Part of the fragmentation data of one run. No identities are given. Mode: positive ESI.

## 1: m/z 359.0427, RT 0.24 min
> 50 %: 269.0473, 359.0416. 20–50 %: 132.0021, 199.9900, 204.0237, 255.0322, 301.0367. 5–20 %: 126.9725, 138.0513, 146.0173, 226.0062, 243.0319, 257.0465, 270.0518.

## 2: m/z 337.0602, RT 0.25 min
> 50 %: 204.0231, 279.0551, 337.0608. 20–50 %: 132.0021, 146.0171, 175.0439, 178.0068, 203.0756. 5–20 %: 138.0509, 160.0333, 217.0542, 221.0491, 233.0492, 261.0445.

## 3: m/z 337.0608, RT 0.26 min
> 50 %: 204.0225, 279.0552, 337.0609. 20–50 %: 132.0020, 146.0172, 175.0443, 178.0068, 203.0759. 5–20 %: 138.0519, 160.0333, 217.0545, 221.0490, 233.0493, 261.0448.

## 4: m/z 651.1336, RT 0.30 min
> 50 %: 315.0786, 359.0424. 5–20 %: 316.0827, 360.0475. ≤ 5 %: 269.0457, 317.0842, 337.0616, 403.0046.

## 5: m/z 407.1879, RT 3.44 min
> 50 %: 407.1876. 20–50 %: 349.1823.

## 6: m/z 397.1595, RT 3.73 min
> 50 %: 397.1604. 5–20 %: 361.1832.

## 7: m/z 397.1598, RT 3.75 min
> 50 %: 397.1597. 5–20 %: 361.1840.

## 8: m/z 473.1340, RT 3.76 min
> 50 %: 156.0762, 471.1969, 473.1349. 20–50 %: 108.0438, 254.1034, 311.0794, 353.0918. 5–20 %: 122.0593, 134.0574, 145.0508, 156.0108, 218.0228, 318.0685, 354.0881.

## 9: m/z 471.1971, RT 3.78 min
> 50 %: 471.1969. 5–20 %: 435.2213. ≤ 5 %: 108.0434, 156.0762, 254.0992, 259.1055, 311.0776, 353.0931, 436.2195, 469.1959.

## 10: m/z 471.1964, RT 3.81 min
> 50 %: 471.1950. 5–20 %: 435.2176. ≤ 5 %: 92.0473, 108.0439, 124.0358, 156.0755, 311.0772, 353.0934, 436.2283, 468.2602.

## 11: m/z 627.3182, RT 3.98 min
> 50 %: 627.3191. 20–50 %: 624.0358. 5–20 %: 569.3137. ≤ 5 %: 331.9507, 542.0057, 625.0433.

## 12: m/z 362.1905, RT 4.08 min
> 50 %: 362.1916. 20–50 %: 188.9259, 224.9341, 267.1729.

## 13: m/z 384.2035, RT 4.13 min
> 50 %: 384.2052. 5–20 %: 277.0975, 313.2067.

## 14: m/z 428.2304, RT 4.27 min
> 50 %: 428.2296. 5–20 %: 89.0570, 233.0748.

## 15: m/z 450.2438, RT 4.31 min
> 50 %: 450.2437. ≤ 5 %: 133.0839, 218.0965, 221.1412, 288.1961, 425.2275, 447.2306, 447.7371.

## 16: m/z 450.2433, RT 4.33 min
> 50 %: 450.2433. 5–20 %: 447.2375.

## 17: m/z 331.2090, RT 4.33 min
> 50 %: 331.2083. 5–20 %: 241.0994, 255.1125, 329.1919. ≤ 5 %: 205.0812, 227.1169, 240.0915, 256.1093.

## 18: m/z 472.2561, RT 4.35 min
> 50 %: 472.2564. ≤ 5 %: 133.0853, 277.1021, 288.1912, 290.2120, 391.1977, 469.2468, 470.2733.

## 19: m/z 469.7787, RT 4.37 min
> 50 %: 133.0837.

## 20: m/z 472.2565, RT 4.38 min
> 50 %: 472.2557. 5–20 %: 469.2459.

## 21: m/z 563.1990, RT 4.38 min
> 50 %: 563.1986. 5–20 %: 389.2302, 527.2231, 529.2285. ≤ 5 %: 560.3113.

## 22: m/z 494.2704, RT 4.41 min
> 50 %: 494.2699. 5–20 %: 491.1582. ≤ 5 %: 89.0590, 140.0666, 146.0589, 233.0773, 271.1550, 320.1343, 332.2211, 455.1786, 491.2642, 491.7617, 492.1625, 492.2952.

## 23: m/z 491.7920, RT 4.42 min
> 50 %: 489.1618. 20–50 %: 490.1681. 5–20 %: 453.1898, 455.1819. ≤ 5 %: 73.0644, 133.0830, 177.1097, 454.1881.

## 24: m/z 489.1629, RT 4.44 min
> 50 %: 489.1632. 5–20 %: 453.1869. ≤ 5 %: 140.0680, 333.0578, 355.0441, 367.0374, 417.2015, 454.1837.

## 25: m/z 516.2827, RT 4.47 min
> 50 %: 516.2816. ≤ 5 %: 326.1873.

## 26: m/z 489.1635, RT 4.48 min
> 50 %: 489.1623. 5–20 %: 453.1873, 455.1917.

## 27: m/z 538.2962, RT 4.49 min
> 50 %: 538.2955. ≤ 5 %: 89.0603, 133.0852, 135.0792, 144.0786, 209.1174, 535.2885, 535.7907, 536.2957.

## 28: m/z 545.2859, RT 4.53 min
> 50 %: 545.2839. 20–50 %: 331.2240. 5–20 %: 89.0582, 133.0807, 177.1125, 253.1960, 312.2157, 313.2185, 348.2216, 543.2983. ≤ 5 %: 102.0671, 271.1994, 350.2375.

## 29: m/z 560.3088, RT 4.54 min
> 50 %: 560.3069. 5–20 %: 387.2127. ≤ 5 %: 144.0766, 162.9995, 199.0220, 557.2973, 557.8054.

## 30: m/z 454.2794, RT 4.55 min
> 50 %: 290.2111, 454.2809. 5–20 %: 291.2104, 308.2261, 436.2707. ≤ 5 %: 272.2011, 309.2240.

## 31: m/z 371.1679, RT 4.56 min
> 50 %: 371.1651. 5–20 %: 270.4705, 276.4807, 279.4760, 280.4702.

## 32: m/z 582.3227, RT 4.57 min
> 50 %: 582.3220. ≤ 5 %: 133.0849, 579.3162, 579.8083, 580.3010.

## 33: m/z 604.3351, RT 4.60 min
> 50 %: 604.3348. ≤ 5 %: 133.0865, 144.0751, 177.1101, 299.1423, 601.3171, 601.8246.

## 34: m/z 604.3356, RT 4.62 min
> 50 %: 604.3338. 5–20 %: 89.0574, 133.0846, 144.0748, 177.1103, 299.1375.

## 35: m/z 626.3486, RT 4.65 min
> 50 %: 623.0338, 626.3488. 20–50 %: 624.0300. 5–20 %: 133.0843, 541.0104, 559.0156. ≤ 5 %: 331.9565, 414.9826, 455.9930, 477.9953, 478.9974, 540.0070, 542.0125, 622.0364.

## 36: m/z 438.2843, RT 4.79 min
> 50 %: 274.2166, 438.2856. 5–20 %: 275.2170, 292.2263, 436.2639. ≤ 5 %: 336.2806, 381.1929.

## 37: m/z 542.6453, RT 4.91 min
> 50 %: 89.0602, 133.0848, 144.0752, 509.2103. 20–50 %: 387.1820.

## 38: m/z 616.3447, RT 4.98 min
> 50 %: 540.0057, 616.3430. 20–50 %: 274.9312, 354.9528, 393.9725, 455.9921, 476.0015, 477.9878, 558.0184. 5–20 %: 221.1356, 331.9500, 413.9720.

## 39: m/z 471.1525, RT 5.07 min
> 50 %: 471.1536. 5–20 %: 164.9198, 290.2114, 435.1735. ≤ 5 %: 327.1842, 437.1798.

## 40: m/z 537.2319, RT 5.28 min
> 50 %: 359.2562. 20–50 %: 360.2625. 5–20 %: 90.9760, 154.9341, 199.0246, 377.2663, 535.2828.

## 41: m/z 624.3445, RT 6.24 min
> 50 %: 622.0289. 5–20 %: 255.2095, 540.0060. ≤ 5 %: 393.9709, 455.9872, 475.9953, 477.9884, 541.0093, 558.0164.

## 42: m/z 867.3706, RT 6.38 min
> 50 %: 453.1684. 20–50 %: 454.1696. 5–20 %: 437.1894, 455.1714. ≤ 5 %: 438.1902, 456.1655.

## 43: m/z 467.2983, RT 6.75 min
> 50 %: 467.2988. 5–20 %: 213.0777, 465.2775.

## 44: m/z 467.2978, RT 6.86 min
> 50 %: 467.2959. 5–20 %: 465.2798. ≤ 5 %: 135.0044.

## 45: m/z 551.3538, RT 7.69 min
> 50 %: 551.3557. 20–50 %: 550.6288. 5–20 %: 551.6310.

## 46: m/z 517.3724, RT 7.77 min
> 50 %: 517.3722. 5–20 %: 446.2304. ≤ 5 %: 343.2201, 447.2316.

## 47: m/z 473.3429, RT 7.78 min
> 50 %: 473.3450. 20–50 %: 140.0357. ≤ 5 %: 405.1955.

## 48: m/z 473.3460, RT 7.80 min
> 50 %: 473.3451. 20–50 %: 140.0362. ≤ 5 %: 95.0855, 109.1007, 345.2457.

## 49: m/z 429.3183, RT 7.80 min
> 50 %: 429.3168. 5–20 %: 311.2929, 355.2226. ≤ 5 %: 80.9452.

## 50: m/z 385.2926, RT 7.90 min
> 50 %: 385.2928. 5–20 %: 297.2800, 298.2784, 324.3204, 337.2027, 355.2223.

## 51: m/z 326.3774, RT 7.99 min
> 50 %: 326.3788. 20–50 %: 186.2216. 5–20 %: 187.2243. ≤ 5 %: 98.9801.

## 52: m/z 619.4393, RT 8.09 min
> 50 %: 540.0059, 619.4392. 20–50 %: 393.9707, 455.9901, 475.9929, 477.9857, 558.0197. 5–20 %: 269.9369, 331.9576, 351.9600, 413.9780, 415.9720, 457.9843, 541.0109.

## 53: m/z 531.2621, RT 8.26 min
> 50 %: 531.2609. ≤ 5 %: 273.1742, 303.1821, 361.2329, 375.1748, 376.1712, 431.2377, 529.3542.

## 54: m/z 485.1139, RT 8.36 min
> 50 %: 319.1089, 375.1725. 20–50 %: 263.0462. 5–20 %: 153.1264, 320.1137, 376.1725, 431.2327, 451.3027, 485.1111. ≤ 5 %: 135.1181, 179.1404, 357.2419.

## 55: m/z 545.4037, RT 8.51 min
> 50 %: 545.4018. ≤ 5 %: 485.2538, 511.3390, 543.4080.

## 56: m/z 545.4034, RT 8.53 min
> 50 %: 545.4016. ≤ 5 %: 80.9471, 543.4025.

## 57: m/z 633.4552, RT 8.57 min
> 50 %: 633.4578. 5–20 %: 217.0794, 283.2659, 343.2228, 345.2370, 519.2685.

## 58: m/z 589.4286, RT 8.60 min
> 50 %: 587.5501, 589.4294. 5–20 %: 529.2830, 531.2970, 587.3562, 587.4244. ≤ 5 %: 575.5289.

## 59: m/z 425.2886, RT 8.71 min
> 50 %: 425.2870.

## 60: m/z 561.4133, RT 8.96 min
> 50 %: 561.4117. 5–20 %: 282.2775, 301.2100, 302.2136, 310.3120, 559.4164. ≤ 5 %: 281.1716, 283.1841, 303.2183, 337.2350, 339.2489, 543.4036, 558.3884, 559.2756.

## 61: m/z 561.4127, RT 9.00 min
> 50 %: 559.1318, 561.4122. 20–50 %: 282.2769, 310.3083, 559.4174. 5–20 %: 209.0767, 281.1740, 299.3063, 301.2096, 302.2143, 309.3206, 327.3332, 339.2507, 559.5185.

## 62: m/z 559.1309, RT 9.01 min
> 50 %: 559.1306. ≤ 5 %: 181.0793, 281.1726, 295.1507, 357.0629, 557.3869.

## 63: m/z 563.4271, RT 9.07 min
> 50 %: 339.2496. 20–50 %: 282.2774, 310.3102, 340.2527, 563.4279. 5–20 %: 247.1665, 281.2964, 327.3352, 561.4073. ≤ 5 %: 283.2831, 299.3056, 309.3267, 311.3117, 341.2555.

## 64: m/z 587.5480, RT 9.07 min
> 50 %: 361.2310, 587.5504. 5–20 %: 362.2364, 585.4034. ≤ 5 %: 113.0580.

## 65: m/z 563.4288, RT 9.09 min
> 50 %: 339.2500. 20–50 %: 282.2776, 310.3089, 563.4252. 5–20 %: 247.1660, 281.2906, 299.3044, 311.3150, 340.2522. ≤ 5 %: 248.1660, 309.3259, 327.3338, 560.4001, 561.4058.

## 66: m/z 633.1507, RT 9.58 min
> 50 %: 633.1490. ≤ 5 %: 137.0564, 195.0994, 209.0762, 223.0609, 225.0418, 283.0506, 283.2608, 329.2431, 355.0672, 356.0635, 357.0685, 631.3715, 631.4808.

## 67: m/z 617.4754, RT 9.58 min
> 50 %: 540.0056, 617.4768. 20–50 %: 477.9886, 558.0142. 5–20 %: 184.8889, 331.9525, 337.2353, 339.2511, 393.9723, 413.9823, 415.9752, 455.9870, 475.9935, 615.4575.

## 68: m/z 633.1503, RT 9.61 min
> 50 %: 633.1487. 5–20 %: 283.2620, 357.0687. ≤ 5 %: 223.0630, 286.0072, 311.2892, 356.0644, 631.4814.

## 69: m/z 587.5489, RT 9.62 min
> 50 %: 587.5497. 20–50 %: 299.1383. 5–20 %: 184.8883, 300.1435. ≤ 5 %: 181.0837.

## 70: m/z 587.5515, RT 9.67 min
> 50 %: 587.5510. 5–20 %: 184.8870. ≤ 5 %: 221.1112, 299.1314.

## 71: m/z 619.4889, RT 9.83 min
> 50 %: 540.0052. 20–50 %: 339.2502, 477.9899, 558.0184, 619.4899. 5–20 %: 289.9453, 331.9533, 351.9598, 393.9680, 413.9770, 415.9762, 455.9877, 475.9951, 617.4716.

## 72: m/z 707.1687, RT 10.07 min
> 50 %: 707.1694. ≤ 5 %: 223.0639, 242.8450, 279.1170, 281.0483, 285.0132, 299.0641, 343.0177, 355.0724, 356.0678, 357.0639, 361.0293, 371.0949, 431.0846.

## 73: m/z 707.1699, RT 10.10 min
> 50 %: 707.1696. ≤ 5 %: 223.0614, 225.0461, 285.0090, 287.0077, 300.0587, 301.0570, 355.0700, 356.0740, 357.0684, 358.0593, 359.0291, 361.0322, 371.0984.

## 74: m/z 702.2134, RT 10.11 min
> 50 %: 223.0623, 299.0628, 355.0702, 356.0698, 359.0260. 20–50 %: 281.0482, 285.0074, 300.0617, 357.0673, 371.1068, 373.0952, 429.0894. 5–20 %: 225.0401, 341.0180.

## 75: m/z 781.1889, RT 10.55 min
> 50 %: 781.1883. 5–20 %: 355.0683, 357.0655. ≤ 5 %: 223.0628, 281.0505, 285.0067, 299.0656, 301.0608, 341.0140, 356.0701, 358.0675, 359.0263, 372.1007, 373.1064.

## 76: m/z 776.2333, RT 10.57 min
> 50 %: 299.0609, 355.0709. 20–50 %: 223.0628, 356.0715, 359.0274, 371.1016, 429.0897. 5–20 %: 281.0491, 285.0112, 297.0850, 357.0670, 360.0274, 372.0992, 445.1188.

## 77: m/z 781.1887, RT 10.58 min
> 50 %: 781.1854. 5–20 %: 355.0678, 356.0724, 357.0679. ≤ 5 %: 107.9646, 225.0524, 283.0508, 284.8102, 285.0122, 299.0572, 358.0674, 359.0301, 360.0316, 373.0970.

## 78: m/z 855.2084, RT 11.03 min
> 50 %: 855.2060. 20–50 %: 355.0699. 5–20 %: 223.0627, 299.0639, 356.0665, 357.0662, 359.0272, 371.0969, 372.1005, 373.1012, 431.0906. ≤ 5 %: 266.9989, 300.0665, 360.0266.

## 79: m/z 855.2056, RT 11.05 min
> 50 %: 855.2102. 20–50 %: 355.0692. 5–20 %: 173.0796, 190.8977, 265.1030, 285.0120, 299.0621, 341.0233, 356.0740, 357.0704, 372.1015, 373.0999, 374.1015, 429.0847.

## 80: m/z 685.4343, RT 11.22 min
> 50 %: 685.4376. 5–20 %: 181.0832, 190.9006, 323.1520, 513.2556, 683.4451, 683.6301. ≤ 5 %: 80.9465, 183.0603, 191.0703, 209.0762, 235.1276, 514.2614.

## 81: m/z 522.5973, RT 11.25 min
> 50 %: 522.5983. 5–20 %: 123.0390, 190.9008, 195.0975, 293.1372. ≤ 5 %: 137.0552, 193.0794, 209.0803, 223.0921, 295.1469, 297.1298, 357.2016, 519.2632, 520.2633.

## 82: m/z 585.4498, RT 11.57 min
> 50 %: 585.4488. 5–20 %: 197.0742, 209.0781, 267.1241, 529.3821. ≤ 5 %: 80.9484, 137.0557, 181.0809, 221.1151, 237.1098, 295.1521, 339.1799, 343.1372, 582.4028.

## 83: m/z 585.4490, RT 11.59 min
> 50 %: 585.4487. 5–20 %: 123.0402, 529.3823. ≤ 5 %: 80.9489, 158.9606, 205.0436, 209.0776, 237.1059, 253.1012, 282.2761, 309.1439, 323.1424, 379.1742, 583.4104.

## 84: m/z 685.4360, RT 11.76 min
> 50 %: 685.4354. 5–20 %: 181.0832, 683.4365. ≤ 5 %: 137.0532, 158.9603, 216.9234, 226.9494, 237.1067, 281.0982, 309.1326, 309.1727, 379.2864, 683.3528, 683.5126.

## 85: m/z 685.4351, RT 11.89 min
> 50 %: 685.4348.

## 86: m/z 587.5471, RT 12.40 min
> 50 %: 587.5468. 5–20 %: 123.0390, 158.9629, 195.0967, 197.0745, 209.0797, 211.0911, 237.1071, 251.1209, 283.1183, 585.4406, 585.4858, 585.5280. ≤ 5 %: 64.9765.

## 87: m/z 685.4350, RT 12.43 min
> 50 %: 685.4333. ≤ 5 %: 90.9750, 123.0407, 137.0563, 158.9621, 181.0832, 195.0996, 197.0765, 223.0930, 226.9524, 683.3511, 683.4023, 683.4370, 683.6255.

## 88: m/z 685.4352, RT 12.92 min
> 50 %: 685.4336. 5–20 %: 123.0409, 226.9504, 683.4249. ≤ 5 %: 107.9661, 158.9647, 181.0823, 195.1012, 197.0751, 209.0759, 216.9243, 243.9390, 407.2366, 683.3232.

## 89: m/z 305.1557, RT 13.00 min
> 50 %: 305.1559. 5–20 %: 167.9908, 303.1424. ≤ 5 %: 91.0550, 247.0881.

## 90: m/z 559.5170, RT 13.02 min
> 50 %: 559.5144. 5–20 %: 158.9633, 557.3666. ≤ 5 %: 90.9747, 107.9638, 123.0385, 181.0874, 216.9217, 235.1302, 281.1328, 311.1503, 557.2870, 557.4116, 557.4944.

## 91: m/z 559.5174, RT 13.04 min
> 50 %: 559.5178. 5–20 %: 123.0411, 181.0832. ≤ 5 %: 80.9475, 107.9664, 132.9867, 158.9616, 161.0159, 175.0366, 193.0810, 218.9199, 237.0978, 557.2904, 557.4378.

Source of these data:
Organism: Homo sapiens
Acquired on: maXis
Preparation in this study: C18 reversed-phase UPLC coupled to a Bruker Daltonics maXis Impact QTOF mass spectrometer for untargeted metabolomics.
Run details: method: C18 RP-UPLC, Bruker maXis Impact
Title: ONR Fecal match - ONR Plasma match
MassIVE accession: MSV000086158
